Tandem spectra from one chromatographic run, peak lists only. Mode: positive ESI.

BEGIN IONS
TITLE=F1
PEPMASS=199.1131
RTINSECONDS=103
181.1079 6
178.1326 9
166.0607 7
111.0738 5
110.0710 100
END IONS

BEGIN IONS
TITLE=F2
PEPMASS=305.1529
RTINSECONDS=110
245.1419 9
244.1396 80
228.1163 13
227.1136 100
209.1030 9
203.1037 8
201.1225 6
185.0926 9
173.1287 35
143.1178 4
136.0756 34
129.1000 4
110.0700 6
END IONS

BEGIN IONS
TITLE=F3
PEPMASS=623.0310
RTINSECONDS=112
623.0328 100
558.0157 29
541.0068 13
540.0064 89
477.9891 39
475.9930 21
457.9821 6
455.9858 19
415.9728 12
413.9766 13
395.9680 4
393.9695 17
353.9544 6
351.9614 8
331.9558 9
311.9465 4
290.9263 4
289.9416 8
END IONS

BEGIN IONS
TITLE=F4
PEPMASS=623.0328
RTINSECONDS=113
623.0323 100
558.0159 33
541.0066 14
540.0048 97
478.9944 4
477.9888 38
475.9939 19
457.9841 6
455.9876 20
415.9720 18
413.9780 14
393.9664 18
373.9658 5
351.9604 8
331.9529 12
290.9280 4
289.9425 6
287.9433 4
END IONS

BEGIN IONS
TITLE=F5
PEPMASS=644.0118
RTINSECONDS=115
644.0202 30
641.2790 6
626.3313 7
544.2327 18
511.2428 6
498.2265 8
493.2541 7
488.2154 28
487.2138 100
473.2466 10
470.1909 21
457.2206 8
456.2227 21
431.2144 12
390.1614 18
299.1372 11
254.1515 9
175.1143 6
END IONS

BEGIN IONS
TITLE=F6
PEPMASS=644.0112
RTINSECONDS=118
644.0112 23
641.2922 7
544.2354 30
511.2468 6
488.2140 26
487.2153 100
486.2168 8
473.2484 6
470.1885 14
456.2159 13
390.1552 7
373.1665 8
299.1363 6
254.1513 13
175.1174 12
155.0792 6
129.0999 9
127.0846 7
END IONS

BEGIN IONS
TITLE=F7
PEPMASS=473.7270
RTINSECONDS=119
414.1971 35
396.1920 19
388.6691 19
345.1377 15
302.0965 19
299.1687 44
244.0947 19
234.0864 17
227.0650 35
226.1206 17
213.0844 19
188.1028 20
187.1058 40
186.1227 33
177.0839 42
171.1098 20
143.1174 100
129.0999 53
END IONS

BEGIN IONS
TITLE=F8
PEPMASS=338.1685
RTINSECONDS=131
338.1662 10
294.1395 15
287.1514 13
286.1512 100
269.1225 18
258.1548 42
244.1673 20
241.1275 41
241.0798 18
227.1012 16
199.1056 12
195.0731 16
157.1063 12
155.0816 13
148.0609 33
130.0486 41
112.0851 9
102.0555 24
END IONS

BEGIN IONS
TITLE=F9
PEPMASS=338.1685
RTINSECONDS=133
287.1530 14
286.1501 100
269.1237 16
259.0916 10
258.1555 43
244.1642 11
241.1291 45
241.0836 29
227.1026 18
226.1163 6
199.1063 11
195.0732 10
157.1082 14
155.0814 7
148.0595 32
130.0487 31
112.0870 14
102.0557 19
END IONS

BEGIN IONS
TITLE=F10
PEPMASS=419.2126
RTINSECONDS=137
384.1976 54
338.1652 13
288.1193 27
270.1073 30
247.1100 25
244.1287 16
241.1297 21
228.1350 14
214.1293 24
201.0882 57
197.1010 26
187.1063 100
173.1268 38
173.0885 23
171.0727 24
155.0774 13
147.1104 16
110.0699 15
END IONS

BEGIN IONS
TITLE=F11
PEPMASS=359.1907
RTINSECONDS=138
215.1361 6
213.0859 5
197.1024 4
190.0932 16
189.0857 100
187.1438 4
156.0722 4
147.0724 5
143.1173 17
141.1031 6
129.1013 4
110.0693 7
END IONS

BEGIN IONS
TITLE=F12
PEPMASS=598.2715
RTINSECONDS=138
583.2687 16
515.2218 21
511.2487 24
414.1978 17
361.1722 19
339.2038 55
321.1891 34
262.1023 50
245.1315 16
244.1283 100
240.1322 59
214.1226 19
187.0701 27
159.0741 35
155.0835 17
147.0757 18
141.0665 21
129.0994 17
END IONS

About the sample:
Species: Cutibacterium acnes
MS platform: maXis
This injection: setting: anaerobic culture; treatment: monoculture; method: C18 reversed phase, ESI positive, maXis Q-TOF; medium: BHI liquid medium; material: culture supernatant XAD16 extract; strain: KPA171202
Dataset: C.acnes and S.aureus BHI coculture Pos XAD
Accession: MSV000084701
